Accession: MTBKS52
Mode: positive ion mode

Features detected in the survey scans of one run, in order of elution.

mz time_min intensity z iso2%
223.993 15.71 2.4e1 - -
535.504 15.71 2.3e1 - -
653.680 15.71 2.2e1 - -
536.517 15.72 6.6e1 - -
365.266 15.72 4.7e1 - -
609.610 15.72 3.7e1 - -
508.482 15.72 3.7e1 - -
688.669 15.72 3.5e1 - -
577.549 15.72 3.3e1 - -
578.564 15.73 8.7e1 - -
573.387 15.73 4.2e1 - -
520.484 15.73 3.3e1 - -
496.488 15.73 3.3e1 - -
441.294 15.73 2.1e1 - -
927.246 15.73 1.9e1 - -
646.616 15.74 5.7e1 - -
587.540 15.74 2.2e1 - -
140.993 15.75 5.8e1 - -
664.674 15.75 5.1e1 - -
619.599 15.75 3.9e1 - -
512.513 15.75 3.1e1 - -
565.548 15.75 4.2e1 - -
570.581 15.75 2.8e1 - -
514.532 15.75 2.4e1 - -
562.537 15.76 6.2e1 - -
602.569 15.76 5.1e1 - -
534.500 15.76 4.5e1 - -
765.473 15.76 2.6e1 - -
524.412 15.76 2.2e1 - -
967.555 15.76 1.9e1 - -
550.533 15.77 7.1e1 - -
406.327 15.77 6.6e1 1 -
610.616 15.77 6.0e1 - -
975.561 15.77 4.9e1 - -
485.342 15.77 4.8e1 1 -
526.533 15.77 4.5e1 - -
672.643 15.77 3.7e1 - -
482.465 15.77 2.6e1 - -
547.496 15.77 2.4e1 - -
814.515 15.77 2.2e1 - -
733.444 15.77 2.1e1 - -
731.426 15.77 1.9e1 - -
590.560 15.78 7.4e1 - -
616.576 15.78 5.3e1 - -
813.492 15.78 3.8e1 - -
651.662 15.78 3.6e1 - -
529.244 15.78 3.5e1 - -
356.188 15.78 3.4e1 - -
661.642 15.78 2.9e1 - -
493.234 15.78 2.9e1 - -
617.572 15.78 2.9e1 - -
558.502 15.78 2.7e1 - -
612.630 15.78 2.6e1 - -
511.492 15.78 2.0e1 - -
585.499 15.78 1.9e1 - -
354.194 15.79 7.1e1 - -
524.516 15.79 6.6e1 - -
595.594 15.79 4.3e1 - -
609.615 15.79 4.1e1 - -
586.534 15.79 3.1e1 - -
563.537 15.79 3.1e1 - -
641.572 15.79 2.9e1 - -
508.284 15.79 2.6e1 - -
629.578 15.79 2.6e1 - -
673.632 15.79 2.5e1 - -
399.210 15.79 2.5e1 - -
494.472 15.79 2.3e1 - -
273.167 15.79 2.1e1 - -
566.564 15.80 8.2e1 1 -
588.545 15.80 5.0e1 - -
529.375 15.80 4.8e1 - -
621.610 15.80 4.4e1 - -
565.541 15.80 4.3e1 - -
534.497 15.80 4.3e1 - -
396.218 15.80 4.2e1 - -
635.634 15.80 3.7e1 - -
556.575 15.80 3.6e1 - -
182.962 15.80 3.5e1 - -
675.658 15.80 3.5e1 - -
549.516 15.80 2.8e1 - -
337.276 15.80 2.7e1 - -
698.650 15.80 2.6e1 - -
699.626 15.80 2.5e1 - -
573.523 15.80 2.3e1 - -
721.609 15.80 2.3e1 - -
538.531 15.80 7.9e1 1 -
592.575 15.80 7.8e1 - -
624.639 15.80 5.7e1 - -
413.272 15.80 4.1e1 - -
498.497 15.80 3.5e1 - -
142.986 15.80 2.9e1 - -
100.011 15.80 2.7e1 - -
601.530 15.80 2.7e1 - -
611.625 15.80 2.6e1 - -
561.505 15.80 2.5e1 - -
718.709 15.80 2.5e1 - -
639.670 15.80 2.4e1 - -
226.950 15.80 2.0e1 - -
492.452 15.80 1.9e1 - -
594.589 15.81 7.9e1 - -
529.366 15.81 5.9e1 - -
607.595 15.81 4.7e1 - -
598.514 15.81 3.6e1 - -
572.519 15.81 3.5e1 - -
553.556 15.81 3.4e1 - -
589.537 15.81 3.3e1 - -
642.590 15.81 3.2e1 - -
692.689 15.81 3.2e1 - -
677.673 15.81 2.9e1 - -
662.655 15.82 6.9e1 - -
577.554 15.82 3.3e1 - -
541.543 15.82 3.2e1 - -
625.655 15.82 2.9e1 - -
229.143 15.82 2.3e1 - -
522.494 15.83 3.8e1 - -
532.478 15.83 2.7e1 - -
472.244 15.83 2.6e1 - -
671.623 15.83 2.2e1 - -
579.565 15.84 4.7e1 - -
660.645 15.84 4.3e1 - -
673.649 15.84 3.1e1 - -
639.656 15.84 2.8e1 - -
927.243 15.84 2.4e1 - -
712.683 15.84 2.2e1 - -
715.196 15.84 1.9e1 - -
646.628 15.85 5.4e1 - -
581.574 15.85 4.2e1 - -
574.527 15.85 4.1e1 - -
520.490 15.85 3.9e1 - -
617.585 15.85 3.4e1 - -
575.526 15.85 3.1e1 - -
584.602 15.85 2.6e1 - -
632.612 15.86 6.5e1 - -
485.339 15.86 5.1e1 - -
663.646 15.86 3.3e1 - -
140.996 15.86 4.5e1 - -
656.605 15.86 3.3e1 1 -
496.486 15.86 3.1e1 - -
694.709 15.86 2.6e1 - -
514.529 15.86 2.0e1 - -
552.547 15.87 8.6e1 - -
650.654 15.87 6.2e1 - -
548.514 15.87 5.1e1 - -
525.517 15.87 3.0e1 - -
587.528 15.87 2.5e1 - -
484.480 15.87 2.4e1 - -
395.215 15.87 2.2e1 - -
554.562 15.88 6.6e1 - -
646.616 15.88 6.1e1 - -
565.552 15.88 4.4e1 - -
591.566 15.88 3.9e1 - -
649.644 15.88 3.4e1 - -
528.556 15.88 2.9e1 - -
718.717 15.88 2.8e1 - -
532.486 15.88 2.5e1 - -
273.171 15.88 2.4e1 - -
582.592 15.89 7.0e1 - -
624.630 15.89 6.6e1 - -
702.688 15.89 3.5e1 - -
698.660 15.89 3.4e1 - -
586.525 15.89 3.1e1 - -
668.596 15.89 2.8e1 - -
597.611 15.89 2.8e1 - -
145.957 15.89 2.7e1 - -
541.552 15.89 2.1e1 - -
937.599 15.89 2.1e1 - -
550.528 15.90 6.8e1 1 -
737.480 15.90 5.8e1 1 -
567.561 15.90 3.9e1 - -
619.589 15.90 3.8e1 - -
599.408 15.90 3.0e1 - -
338.340 15.90 2.8e1 - -
730.711 15.90 2.8e1 - -
585.502 15.90 1.9e1 - -
678.683 15.91 4.9e1 - -
574.536 15.91 4.8e1 - -
593.573 15.91 4.4e1 - -
512.521 15.91 3.9e1 - -
684.629 15.91 2.6e1 - -
689.673 15.91 2.4e1 - -
618.593 15.91 7.9e1 - -
522.498 15.91 4.7e1 - -
243.888 15.91 3.7e1 - -
645.614 15.91 3.2e1 - -
712.673 15.91 2.8e1 - -
564.546 15.92 8.0e1 - -
508.479 15.92 3.8e1 - -
551.525 15.92 3.4e1 - -
542.565 15.92 2.8e1 - -
570.591 15.92 2.8e1 - -
677.683 15.92 2.6e1 - -
492.459 15.92 1.9e1 - -
441.308 15.93 7.7e1 - -
604.577 15.93 7.1e1 - -
636.641 15.93 7.0e1 - -
638.656 15.93 5.9e1 - -
534.505 15.93 3.8e1 - -
704.702 15.93 3.6e1 - -
569.580 15.93 2.8e1 - -
611.471 15.93 2.7e1 - -
687.651 15.93 2.3e1 - -
638.644 15.94 5.5e1 - -
581.583 15.94 3.8e1 - -
628.578 15.94 3.7e1 - -
498.498 15.94 3.3e1 - -
549.522 15.94 2.7e1 - -
442.323 15.94 2.4e1 - -
523.499 15.94 2.3e1 - -
602.560 15.95 5.1e1 - -
588.546 15.95 4.9e1 - -
690.684 15.95 4.1e1 - -
560.524 15.95 3.8e1 - -
496.490 15.95 3.1e1 - -
482.472 15.95 2.9e1 - -
182.964 15.95 2.7e1 - -
561.527 15.95 2.3e1 - -
576.548 15.96 7.1e1 - -
591.563 15.96 4.8e1 - -
702.680 15.96 3.3e1 - -
732.728 15.96 3.0e1 - -
634.627 15.97 7.2e1 - -
546.503 15.97 4.3e1 - -
413.267 15.97 4.1e1 - -
684.647 15.97 3.5e1 - -
556.573 15.97 2.6e1 - -
229.141 15.97 2.2e1 - -
736.732 15.97 1.8e1 - -
660.634 15.97 5.1e1 - -
615.552 15.97 2.8e1 - -
546.496 15.97 2.7e1 - -
569.589 15.97 2.7e1 - -
610.629 15.98 5.2e1 - -
631.603 15.98 3.7e1 - -
730.717 15.98 2.7e1 - -
593.584 15.99 5.7e1 - -
512.514 15.99 4.1e1 - -
583.596 15.99 3.3e1 - -
182.961 15.99 2.8e1 - -
696.640 15.99 2.6e1 - -
226.952 15.99 2.3e1 - -
228.198 16.00 6.1e1 - -
609.616 16.00 5.2e1 - -
284.185 16.00 3.0e1 - -
629.575 16.00 3.0e1 - -
338.337 16.00 2.3e1 - -
181.124 16.00 2.2e1 - -
527.531 16.00 1.9e1 - -
657.586 16.00 1.8e1 - -
522.507 16.01 4.4e1 - -
615.565 16.01 2.3e1 - -
439.265 16.02 7.0e1 - -
275.275 16.02 6.3e1 - -
562.529 16.02 5.8e1 - -
390.270 16.02 5.1e1 - -
511.503 16.02 1.9e1 - -
310.732 16.02 8.5e1 - -
421.256 16.02 5.2e1 - -
630.592 16.02 5.2e1 - -
641.591 16.02 4.9e1 - -
508.478 16.02 3.5e1 - -
553.545 16.02 3.5e1 - -
629.565 16.02 3.0e1 - -
200.163 16.02 2.9e1 - -
555.567 16.02 2.8e1 - -
703.683 16.02 2.5e1 - -
544.491 16.03 2.1e1 - -
482.469 16.03 2.0e1 - -
441.308 16.04 4.9e1 - -
607.596 16.04 4.6e1 - -
631.590 16.04 3.8e1 - -
718.714 16.04 3.3e1 - -
694.695 16.04 2.9e1 - -
601.547 16.04 2.9e1 - -
686.650 16.04 2.8e1 - -
539.536 16.04 2.7e1 - -
103.957 16.04 2.3e1 - -
609.603 16.05 4.5e1 - -
677.669 16.05 4.1e1 - -
611.621 16.05 3.6e1 - -
643.594 16.05 3.2e1 - -
663.669 16.05 3.2e1 - -
573.511 16.05 2.3e1 - -
676.667 16.06 5.6e1 - -
672.633 16.06 4.3e1 - -
702.690 16.06 3.7e1 - -
710.690 16.06 2.3e1 - -
537.512 16.06 2.3e1 - -
493.232 16.06 2.3e1 - -
215.127 16.06 2.1e1 - -
746.737 16.06 1.9e1 - -
602.565 16.07 5.9e1 - -
674.650 16.07 4.6e1 - -
812.496 16.07 3.7e1 - -
629.576 16.07 3.4e1 - -
558.496 16.07 2.5e1 - -
338.344 16.07 2.3e1 - -
523.497 16.07 2.2e1 - -
742.719 16.07 1.9e1 - -
528.550 16.07 1.9e1 - -
530.473 16.07 1.8e1 - -
568.576 16.08 7.9e1 - -
811.494 16.08 5.9e1 1 -
674.663 16.08 4.4e1 - -
631.600 16.08 4.2e1 - -
637.645 16.08 3.8e1 - -
675.658 16.08 3.4e1 - -
546.506 16.08 3.3e1 - -
141.984 16.08 3.0e1 - -
427.296 16.08 2.8e1 - -
710.674 16.08 2.5e1 - -
646.619 16.08 5.9e1 - -
616.573 16.08 5.0e1 - -
565.545 16.08 4.2e1 - -
589.545 16.08 4.1e1 - -
498.506 16.08 3.1e1 - -
606.587 16.09 8.3e1 - -
716.697 16.09 3.5e1 - -
563.528 16.09 3.4e1 - -
702.681 16.09 3.0e1 - -
613.540 16.09 2.2e1 - -
685.631 16.09 1.9e1 - -
590.561 16.10 8.2e1 - -
662.657 16.10 6.5e1 - -
664.665 16.10 5.2e1 - -
579.568 16.10 4.6e1 - -
704.709 16.10 3.2e1 - -
617.421 16.10 3.1e1 1 -
597.606 16.10 2.9e1 - -
659.619 16.10 2.7e1 - -
687.657 16.10 2.4e1 - -
604.577 16.11 7.7e1 - -
596.610 16.11 6.0e1 - -
656.611 16.11 4.1e1 - -
718.709 16.11 3.3e1 - -
587.530 16.11 2.6e1 - -
741.703 16.11 2.2e1 - -
666.675 16.12 5.4e1 - -
548.510 16.12 4.8e1 - -
534.490 16.12 4.1e1 - -
635.633 16.12 4.1e1 - -
603.559 16.12 4.0e1 - -
657.612 16.12 3.0e1 - -
525.528 16.12 2.5e1 - -
455.288 16.12 1.8e1 - -
804.552 16.12 1.8e1 - -
610.615 16.13 6.4e1 - -
588.541 16.13 5.7e1 - -
644.604 16.13 5.3e1 - -
623.631 16.13 4.6e1 - -
682.628 16.13 3.8e1 - -
641.578 16.13 2.3e1 - -
593.584 16.13 5.7e1 - -
616.583 16.13 5.0e1 - -
508.488 16.13 3.3e1 - -
600.416 16.13 3.3e1 - -
520.485 16.13 3.2e1 - -
577.549 16.13 3.1e1 - -
598.523 16.13 3.1e1 - -
667.589 16.13 2.3e1 - -
709.437 16.13 2.0e1 - -
648.637 16.14 7.3e1 1 -
678.671 16.14 4.6e1 - -
537.520 16.14 3.0e1 - -
141.987 16.14 2.8e1 - -
587.523 16.14 2.3e1 - -
653.681 16.14 2.0e1 - -
738.710 16.14 2.0e1 - -
144.983 16.15 7.7e1 - -
622.631 16.15 6.6e1 - -
602.563 16.15 6.1e1 - -
536.510 16.15 5.2e1 - -
605.579 16.15 4.1e1 - -
146.982 16.15 3.6e1 - -
510.504 16.15 3.4e1 - -
617.576 16.15 3.4e1 - -
561.518 16.15 2.9e1 - -
535.494 16.15 2.9e1 - -
693.676 16.15 2.6e1 - -
514.536 16.15 2.5e1 - -
638.649 16.16 6.2e1 - -
565.554 16.16 4.6e1 - -
556.579 16.16 3.4e1 - -
250.180 16.17 6.6e1 - -
632.606 16.17 6.5e1 - -
609.606 16.17 4.9e1 - -
672.633 16.17 4.6e1 - -
229.146 16.17 2.6e1 - -
215.128 16.17 2.6e1 - -
596.602 16.18 6.8e1 - -
358.306 16.18 5.9e1 - -
268.229 16.18 5.8e1 - -
562.532 16.18 5.8e1 - -
672.642 16.18 4.4e1 - -
251.193 16.18 3.7e1 - -
240.234 16.18 3.4e1 - -
254.249 16.18 2.7e1 - -
683.620 16.18 2.2e1 - -
730.719 16.18 2.2e1 - -
646.618 16.19 7.1e1 1 -
582.590 16.19 6.9e1 - -
